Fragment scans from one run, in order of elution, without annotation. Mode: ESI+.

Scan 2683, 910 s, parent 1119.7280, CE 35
1101.8950; 36.3
1036.2120; 19.0
1030.1477; 54.9
987.5847; 100.0
764.9077; 72.7
674.2626; 13.3

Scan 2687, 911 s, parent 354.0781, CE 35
279.1048; 10.5
225.0242; 100.0
207.9093; 10.9
177.0089; 9.1

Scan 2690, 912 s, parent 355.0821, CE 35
279.9696; 7.7
279.0040; 8.1
225.9915; 47.2
224.9937; 100.0
208.9781; 5.4
207.9961; 11.4
178.1465; 3.2
177.0212; 7.6
130.1226; 3.9

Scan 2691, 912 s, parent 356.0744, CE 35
280.9950; 11.7
227.0249; 100.0
226.1986; 25.4
225.0874; 19.9
210.0128; 13.1
209.1424; 3.1
179.0826; 4.3
177.1375; 5.9

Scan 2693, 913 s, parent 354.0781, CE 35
279.1010; 8.9
225.0951; 100.0
207.8817; 11.1
177.1151; 7.7

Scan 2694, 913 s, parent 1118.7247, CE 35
667.6030; 100.0

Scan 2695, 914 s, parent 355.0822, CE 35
280.0486; 10.1
279.0580; 6.1
226.0255; 73.8
225.0776; 100.0
208.9152; 8.1
207.9275; 11.9
178.1328; 5.7
177.0798; 8.3
130.1350; 3.5

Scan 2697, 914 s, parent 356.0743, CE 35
281.1019; 9.8
280.1433; 4.1
227.0487; 100.0
226.0681; 29.5
225.0827; 21.5
209.9302; 12.8
209.0174; 3.9
207.9576; 3.2
179.0918; 4.5
177.1351; 5.5
130.0367; 4.4

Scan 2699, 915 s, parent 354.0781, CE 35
279.0960; 9.6
225.0475; 100.0
208.0312; 10.7
177.0450; 9.3
130.0658; 3.5

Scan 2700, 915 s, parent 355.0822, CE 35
280.0653; 5.9
279.0424; 7.6
226.0121; 37.5
225.0533; 100.0
209.0735; 4.6
207.9707; 11.5
177.0662; 7.4
130.0615; 3.3

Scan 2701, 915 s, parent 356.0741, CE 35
281.1907; 11.0
280.1945; 4.4
227.0855; 100.0
226.1470; 24.5
225.0634; 21.5
210.0780; 10.2
179.1192; 5.0
177.1442; 5.8
130.1620; 3.3

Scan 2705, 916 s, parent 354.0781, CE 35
278.9947; 11.2
224.9900; 100.0
207.9184; 12.8
177.0923; 8.6
130.0293; 3.5

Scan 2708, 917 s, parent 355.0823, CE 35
280.0088; 5.7
279.0079; 8.2
226.0377; 42.6
225.0884; 100.0
209.0692; 5.0
207.9806; 11.0
177.0761; 8.2

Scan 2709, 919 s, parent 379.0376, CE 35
310.9456; 100.0
309.9679; 34.1

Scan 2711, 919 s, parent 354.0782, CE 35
278.9853; 10.4
225.0511; 100.0
207.9518; 11.9
177.0710; 8.0
130.0645; 3.8

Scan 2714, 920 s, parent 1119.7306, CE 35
1101.2054; 100.0
954.1300; 34.8
948.3732; 5.5
905.9874; 26.7
496.1218; 20.2

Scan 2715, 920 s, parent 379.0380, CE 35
311.0201; 100.0
310.1192; 43.8

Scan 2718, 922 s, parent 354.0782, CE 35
279.1135; 10.9
225.0481; 100.0
207.9920; 10.7
177.1011; 8.1

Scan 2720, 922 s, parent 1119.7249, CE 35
1087.7554; 100.0
977.5504; 43.6
962.9966; 24.8
853.2742; 64.6
766.0542; 30.0
606.3177; 33.8
501.0777; 38.4

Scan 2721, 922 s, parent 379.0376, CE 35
310.9488; 100.0
309.9630; 33.6

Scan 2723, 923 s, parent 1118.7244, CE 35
1100.8757; 100.0

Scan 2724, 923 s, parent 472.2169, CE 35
251.1287; 100.0

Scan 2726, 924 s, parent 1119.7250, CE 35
697.4246; 100.0
610.4818; 42.8

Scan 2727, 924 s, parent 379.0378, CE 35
310.9682; 100.0
309.9434; 32.5

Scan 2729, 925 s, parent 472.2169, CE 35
251.1246; 100.0

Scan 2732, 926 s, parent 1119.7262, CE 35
887.7729; 100.0
485.3167; 48.0

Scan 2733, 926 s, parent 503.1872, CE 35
390.1964; 4.4
324.0948; 100.0
278.1235; 3.5
230.1230; 3.6

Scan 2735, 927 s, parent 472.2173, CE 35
251.1254; 100.0

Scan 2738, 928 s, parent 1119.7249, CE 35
431.1193; 100.0

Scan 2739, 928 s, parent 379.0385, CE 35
310.9235; 100.0
309.9321; 30.2

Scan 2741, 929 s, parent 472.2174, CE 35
251.0914; 100.0

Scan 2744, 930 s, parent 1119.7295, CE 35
1101.0011; 50.1
1053.5240; 14.4
1031.9148; 100.0
1021.0663; 60.8
961.9384; 28.3
571.2904; 24.1
488.9637; 15.7

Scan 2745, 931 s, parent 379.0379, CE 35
311.0103; 100.0
310.1193; 43.2

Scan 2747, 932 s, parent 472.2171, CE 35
251.0879; 100.0

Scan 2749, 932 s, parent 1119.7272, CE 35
641.7303; 100.0

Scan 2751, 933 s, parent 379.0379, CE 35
310.9621; 100.0
310.0408; 37.9

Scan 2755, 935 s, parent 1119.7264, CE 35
1104.3433; 100.0
988.1731; 30.2
964.8765; 6.9
855.2000; 5.6
851.4243; 17.0

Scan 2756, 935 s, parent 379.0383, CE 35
311.0107; 100.0
310.1288; 40.7

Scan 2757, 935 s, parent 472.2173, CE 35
251.0893; 100.0

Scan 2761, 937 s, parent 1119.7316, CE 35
1087.3480; 100.0
1005.5117; 34.1
986.2310; 12.7
939.5133; 29.0
885.2419; 16.6
855.4094; 10.8
730.3172; 33.9
710.8087; 28.9
643.3768; 23.9
510.4807; 23.2
453.4660; 27.2

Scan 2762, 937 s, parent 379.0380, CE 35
311.0678; 100.0
309.9895; 27.5

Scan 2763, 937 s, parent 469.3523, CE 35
451.0559; 20.6
450.2023; 13.8
440.2321; 12.2
394.0799; 33.2
389.0033; 13.1
378.9860; 11.5
377.0562; 15.7
340.1426; 100.0
336.1823; 7.9
308.1417; 8.1
303.2216; 17.6
300.1078; 6.9
243.0916; 10.0
179.1013; 33.8

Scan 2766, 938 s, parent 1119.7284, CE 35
1101.7773; 19.0
1075.4180; 27.4
1008.3833; 30.0
987.3643; 22.6
972.2727; 100.0
854.9658; 28.2
813.3503; 24.8
751.3977; 26.4
747.3115; 18.2
580.3165; 71.8
391.2913; 10.3

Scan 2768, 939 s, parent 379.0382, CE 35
310.9657; 100.0
309.9765; 32.2

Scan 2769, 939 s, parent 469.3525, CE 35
457.3974; 8.5
452.2727; 9.7
450.9970; 22.4
449.3951; 8.8
423.9545; 28.0
404.4064; 8.4
396.3895; 13.6
394.2078; 28.9
352.0057; 13.1
340.1134; 100.0
307.9807; 13.0
307.0892; 10.6
179.0907; 30.3
162.1187; 8.0

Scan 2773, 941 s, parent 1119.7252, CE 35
1101.9082; 22.4
1039.4885; 65.5
1015.3214; 21.7
893.0615; 20.2
723.6152; 100.0
685.2959; 30.7
667.4520; 33.7
495.1295; 19.6

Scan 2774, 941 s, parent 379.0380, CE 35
310.9890; 100.0
309.9879; 30.5

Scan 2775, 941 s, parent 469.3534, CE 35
450.9912; 17.6
428.0487; 6.0
419.6810; 7.5
418.1516; 4.4
407.8962; 4.0
394.2237; 21.4
340.0792; 100.0
335.0529; 5.5
308.2059; 5.0
283.3220; 4.5
251.2417; 6.9
243.2191; 4.3
197.0201; 3.8
179.1581; 11.2

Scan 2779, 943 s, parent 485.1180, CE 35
467.1787; 18.5
410.2324; 33.2
356.0215; 100.0
339.0750; 4.5
322.1376; 4.5
308.0425; 9.5
281.0951; 9.5
179.1454; 8.7

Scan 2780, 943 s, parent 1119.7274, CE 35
1101.6158; 58.4
1086.8862; 100.0
818.8284; 71.2

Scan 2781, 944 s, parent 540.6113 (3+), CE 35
861.2468; 13.7
736.2903; 100.0
626.2419; 9.9
525.7963; 62.9
523.8053; 16.4
520.3961; 37.5
426.1072; 15.1
413.1229; 21.5
379.6902; 20.8
362.1184; 14.5
327.1292; 34.4
310.1656; 13.0
253.5093; 14.3
215.1269; 10.8

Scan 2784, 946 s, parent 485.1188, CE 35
467.1452; 24.9
410.0818; 26.7
356.0876; 100.0
339.1311; 4.5
322.2042; 3.4
308.0883; 7.4
281.0952; 8.2
256.2264; 3.3
179.1137; 6.7

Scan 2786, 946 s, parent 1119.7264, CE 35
1092.5664; 27.9
1077.6262; 100.0
1075.1047; 82.3
1054.2883; 21.4
1048.4114; 55.3
877.4946; 21.4

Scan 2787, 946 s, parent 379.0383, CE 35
310.9620; 100.0
310.0654; 41.9

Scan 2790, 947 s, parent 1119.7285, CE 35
1013.9769; 100.0
906.5652; 14.5
891.4447; 82.7
776.1932; 44.7

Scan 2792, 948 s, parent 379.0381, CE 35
310.9933; 100.0
309.9994; 28.5

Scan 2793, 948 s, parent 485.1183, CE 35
467.1490; 22.7
410.1620; 36.3
356.0458; 100.0
339.2113; 4.8
322.1674; 5.5
308.1553; 10.0
281.0247; 10.4
179.1657; 7.1

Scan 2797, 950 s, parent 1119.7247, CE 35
1101.1046; 64.6
1086.9692; 60.5
1073.7982; 49.1
990.6042; 58.8
948.1049; 100.0
485.4444; 77.9

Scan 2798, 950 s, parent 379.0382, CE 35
310.9314; 100.0
309.9172; 31.1

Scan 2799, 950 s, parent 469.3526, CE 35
459.9888; 28.5
456.4460; 70.3
452.1472; 25.2
450.8521; 100.0
422.9980; 81.2
405.2916; 26.5
393.1128; 30.1
355.0149; 19.3
354.1704; 41.1
340.2347; 94.7
332.8626; 19.1
308.1467; 36.0
303.1893; 46.9
295.2823; 24.6

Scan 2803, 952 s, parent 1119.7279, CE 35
1087.4767; 39.7
1074.2977; 100.0
782.5572; 13.4
725.9556; 15.4
712.3029; 9.9

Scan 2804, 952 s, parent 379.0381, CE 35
310.9332; 100.0
309.9271; 31.1

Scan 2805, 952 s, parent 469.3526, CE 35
460.9690; 34.4
451.1527; 44.2
442.2048; 14.1
438.3021; 39.0
425.0570; 15.9
422.9882; 18.5
418.3377; 39.6
417.6621; 100.0
411.7389; 54.3
406.2135; 15.4
396.6528; 64.6
331.3156; 14.3
303.2386; 36.6
179.1831; 20.3

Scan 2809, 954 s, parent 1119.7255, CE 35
1076.7351; 100.0
986.1924; 38.1
983.0115; 93.8
873.8517; 72.2

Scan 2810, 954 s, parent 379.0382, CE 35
310.9821; 100.0
310.0158; 31.5

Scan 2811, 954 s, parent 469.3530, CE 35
450.7173; 18.8
437.5134; 11.7
425.1457; 8.9
422.3250; 8.0
417.7934; 100.0
411.3764; 10.2
406.8576; 15.6
403.1542; 14.1
396.4822; 41.3
391.0507; 7.7
387.7602; 10.3
377.1003; 7.5
340.0872; 22.0
303.2678; 12.5

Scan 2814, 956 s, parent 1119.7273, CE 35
1102.3259; 100.0
1008.5271; 12.3
613.4124; 76.1

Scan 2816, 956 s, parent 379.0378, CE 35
310.9424; 100.0
310.0970; 46.0

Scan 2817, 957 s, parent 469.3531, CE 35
460.9037; 15.2
453.8560; 26.8
452.4323; 12.6
451.1275; 100.0
440.2010; 13.9
435.0499; 46.6
422.9842; 37.6
417.8365; 61.9
414.9357; 23.6
411.8744; 28.6
358.6891; 22.9
352.7974; 16.1
260.0967; 12.3
258.3232; 19.3

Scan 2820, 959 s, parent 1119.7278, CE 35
1092.6191; 84.2
957.3560; 100.0
918.6565; 70.6
610.2712; 40.8

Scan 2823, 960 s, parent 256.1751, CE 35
239.1351; 100.0
238.2213; 8.7
228.2789; 3.4
215.0512; 4.8
214.1778; 6.1
116.1520; 12.6

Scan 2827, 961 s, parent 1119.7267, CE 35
1009.8285; 81.1
941.8223; 95.6
810.8552; 27.2
733.5518; 100.0
625.7667; 13.0

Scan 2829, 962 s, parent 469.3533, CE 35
460.3886; 49.9
459.7560; 47.8
451.1222; 62.1
438.1695; 31.5
429.6855; 97.9
425.3522; 25.3
423.0858; 28.0
412.3091; 37.0
408.6698; 35.9
402.7788; 24.2
377.9523; 100.0
345.2332; 28.5
339.1865; 23.3
336.9037; 31.6

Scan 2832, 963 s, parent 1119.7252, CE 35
1091.8916; 42.0
1078.2419; 55.3
915.0275; 53.4
910.3914; 100.0
828.6458; 55.2
632.2502; 12.5

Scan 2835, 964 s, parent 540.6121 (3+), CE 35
901.5957; 12.7
892.6722; 42.1
737.0369; 19.5
687.8677; 47.8
531.2972; 30.8
523.5655; 100.0
512.5631; 22.8
509.3279; 64.1
499.3114; 30.6
472.1353; 28.9
411.4283; 14.5
395.1909; 17.1
379.0591; 36.7
310.0109; 27.0

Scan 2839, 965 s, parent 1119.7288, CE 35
888.2671; 100.0
783.7272; 65.2
697.8910; 44.7
397.1509; 41.1

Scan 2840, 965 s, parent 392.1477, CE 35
374.1748; 3.7
317.1384; 5.7
263.1339; 12.9
245.0919; 100.0

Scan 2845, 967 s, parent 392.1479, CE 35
374.2244; 3.6
317.1311; 5.2
263.0670; 15.2
245.1288; 100.0

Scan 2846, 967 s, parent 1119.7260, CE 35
1105.0046; 41.8
1101.4749; 50.4
940.4902; 100.0

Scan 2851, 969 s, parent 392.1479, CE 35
374.0988; 3.5
317.2053; 5.7
263.0372; 13.9
245.0674; 100.0

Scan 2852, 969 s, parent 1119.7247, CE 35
1101.6593; 32.6
1091.8678; 56.1
1087.1743; 100.0
1073.6825; 31.7
1055.6090; 13.2
1008.9297; 22.9
888.1941; 41.1
680.4896; 20.7
665.6915; 63.0

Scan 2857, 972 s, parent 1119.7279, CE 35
1087.1594; 100.0
962.7596; 21.3
609.3162; 15.0

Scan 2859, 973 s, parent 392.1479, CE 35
374.0686; 5.6
317.1515; 4.9
263.1624; 13.5
245.0930; 100.0

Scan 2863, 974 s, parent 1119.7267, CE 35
1089.8116; 100.0
1083.5347; 39.4
1074.9971; 55.9
1005.4565; 9.4
976.7413; 9.4
684.9017; 23.0
584.4230; 25.3

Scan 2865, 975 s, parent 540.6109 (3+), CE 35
736.6570; 100.0
701.4858; 7.4
680.2310; 9.2
626.3651; 7.5
525.6635; 29.6
523.1522; 16.8
520.2637; 10.3
514.1866; 8.2
509.9030; 23.4
497.5240; 9.8
491.3936; 20.7
444.3449; 7.9
379.2371; 7.5
378.3023; 12.0

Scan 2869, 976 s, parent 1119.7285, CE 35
1091.4009; 55.7
1057.2947; 100.0
1000.9751; 83.3
510.9497; 58.4

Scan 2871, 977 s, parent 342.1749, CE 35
324.7240; 100.0
323.7476; 18.4
274.0897; 25.8
180.1681; 3.2
163.0320; 83.9
117.1212; 23.3

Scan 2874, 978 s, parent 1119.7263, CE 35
1055.6061; 60.0
838.2488; 100.0

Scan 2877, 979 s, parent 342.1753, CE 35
324.8138; 100.0
324.0396; 25.3
323.0204; 3.4
274.0309; 36.5
180.0484; 4.1
163.0554; 78.0
117.1478; 25.8

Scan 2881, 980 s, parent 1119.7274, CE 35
1102.4136; 50.6
1075.8040; 27.7
1055.7866; 57.2
873.8623; 82.6
860.4446; 100.0
574.5613; 44.8

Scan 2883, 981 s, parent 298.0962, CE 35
253.1349; 5.3
163.0530; 5.5
136.0366; 100.0

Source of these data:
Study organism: Brassica oleracea var. capitata
Mass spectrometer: LTQ-FT (Thermo Fisher Scientific)
Sample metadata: organism: Brassica oleracea var. capitata; cultivar: Satsuki Jouou; tissue: leaf
Title: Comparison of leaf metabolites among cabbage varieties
